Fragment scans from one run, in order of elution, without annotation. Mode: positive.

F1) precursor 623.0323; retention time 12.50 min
         peak_mz    Intensity (%)
        289.9431              5.9
        290.9222              6.6
        291.9364              4.9
        329.9609              5.1
        331.9482              8.9
        351.9584              8.3
        393.9702             18.1
        413.9779             11.1
        415.9741             20.6
        455.9873             15.9
        457.9727              5.8
        475.9936             20.4
        477.9902             45.0
        540.0021             91.5
        541.0063              9.9
        558.0137             35.7
        559.0107              5.1
        623.0313            100.0

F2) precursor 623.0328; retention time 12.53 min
         peak_mz    Intensity (%)
        245.9334              5.6
        289.9480             10.2
        290.9266              4.9
        329.9572              4.5
        331.9536             13.6
        351.9637              7.4
        393.9744             21.0
        413.9724             14.9
        415.9734             11.8
        455.9849             23.9
        457.9889              5.9
        475.9905             25.9
        477.9865             38.0
        478.9903              4.5
        540.0079            100.0
        541.0074             13.3
        558.0173             29.2
        623.0343             99.7

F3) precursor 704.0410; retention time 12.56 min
         peak_mz    Intensity (%)
        168.9454              6.9
        184.0589             13.2
        266.9113              6.2
        284.9000              5.6
        381.2487              5.5
        444.0059              5.5
        474.6780              5.3
        478.9230              6.6
        480.8115              6.3
        527.6705              5.7
        580.0185              5.8
        623.0337              9.0
        644.0093            100.0
        644.9583              7.1
        645.0250             20.8
        690.6161              6.0

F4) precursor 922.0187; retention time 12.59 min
         peak_mz    Intensity (%)
        221.0021              4.8
        294.8671              5.8
        301.1385             10.0
        352.1900              4.6
        644.0321              6.5
        729.9126              5.2
        729.9491              6.6
        801.1438              5.9
        922.0203            100.0

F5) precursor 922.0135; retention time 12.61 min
         peak_mz    Intensity (%)
        177.9848              5.2
        188.9620              5.5
        301.1386             11.6
        359.1433              5.7
        621.9874              6.2
        622.0424             11.5
        654.1949              5.5
        677.9689              5.6
        695.2048              5.3
        723.9632              5.2
        729.9283              5.2
        751.5331              8.2
        843.6514              5.3
        922.0117            100.0

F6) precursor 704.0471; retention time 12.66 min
         peak_mz    Intensity (%)
        184.0571              4.8
        271.9195              6.4
        430.9837              5.0
        456.8242              4.3
        478.7954              4.7
        497.7745              4.5
        542.7247              4.8
        582.0280              5.0
        602.0252              4.7
        643.8771             10.4
        644.0131            100.0
        645.0128             19.4
        646.0158              6.0

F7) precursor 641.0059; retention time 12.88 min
         peak_mz    Intensity (%)
        453.9883             33.9
        582.0047             40.0
        601.8541             37.1
        602.0207            100.0
        640.9975             52.2

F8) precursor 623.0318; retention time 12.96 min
         peak_mz    Intensity (%)
        289.9447              8.5
        291.9445              5.5
        331.9550             13.5
        351.9584              9.1
        393.9696             22.2
        395.9695              5.5
        413.9751             13.8
        415.9737             14.6
        455.9871             22.4
        457.9800              7.8
        475.9953             26.5
        477.9888             34.8
        478.9828              6.5
        540.0060            100.0
        541.0118             12.5
        558.0164             33.0
        559.0162              5.7
        623.0331             86.7

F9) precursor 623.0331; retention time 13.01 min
         peak_mz    Intensity (%)
        287.9479              4.6
        289.9395              7.8
        290.9247              4.9
        291.9370              4.4
        331.9524             15.3
        333.9494              4.4
        351.9593              9.8
        393.9702             21.9
        413.9743             12.1
        415.9717             14.6
        455.9846             18.8
        457.9835              6.4
        475.9936             27.9
        477.9891             43.8
        540.0049            100.0
        541.0067             11.5
        558.0186             31.1
        623.0324             88.9

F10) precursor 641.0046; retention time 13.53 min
         peak_mz    Intensity (%)
        204.9148             28.9
        518.0124             31.1
        601.9453             29.6
        602.0195            100.0
        603.0290             43.3

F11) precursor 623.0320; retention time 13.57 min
         peak_mz    Intensity (%)
        289.9427              7.0
        290.9291              5.8
        291.9387              5.2
        331.9534             13.6
        351.9584              8.9
        353.9497              7.2
        393.9702             24.7
        395.9690              5.6
        413.9768             17.0
        415.9724             16.6
        455.9884             19.0
        457.9849              6.2
        475.9928             27.4
        477.9876             44.2
        540.0067             99.7
        541.0068             12.6
        558.0185             38.8
        623.0312            100.0

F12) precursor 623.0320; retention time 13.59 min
         peak_mz    Intensity (%)
        289.9424              5.0
        331.9523             13.8
        349.9643              4.5
        351.9609              8.7
        393.9680             19.7
        395.9669              5.1
        413.9745             17.2
        415.9722             14.9
        455.9872             22.4
        457.9844              7.5
        475.9944             21.8
        477.9905             39.7
        478.9861              5.0
        540.0056             98.7
        541.0056             11.2
        558.0161             32.6
        559.0239              5.6
        623.0316            100.0

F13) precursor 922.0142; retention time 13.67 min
         peak_mz    Intensity (%)
        301.1574              2.6
        565.9738              2.0
        594.8754              2.1
        644.0149              1.9
        790.0073              3.4
        922.0173            100.0

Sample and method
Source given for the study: animalia
Acquired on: maXis
Preparation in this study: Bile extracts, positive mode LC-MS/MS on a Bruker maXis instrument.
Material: bile
Method: positive mode LC-MS/MS, maXis
Dataset: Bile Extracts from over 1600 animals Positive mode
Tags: Bile Acids, Animals, Bile Salts
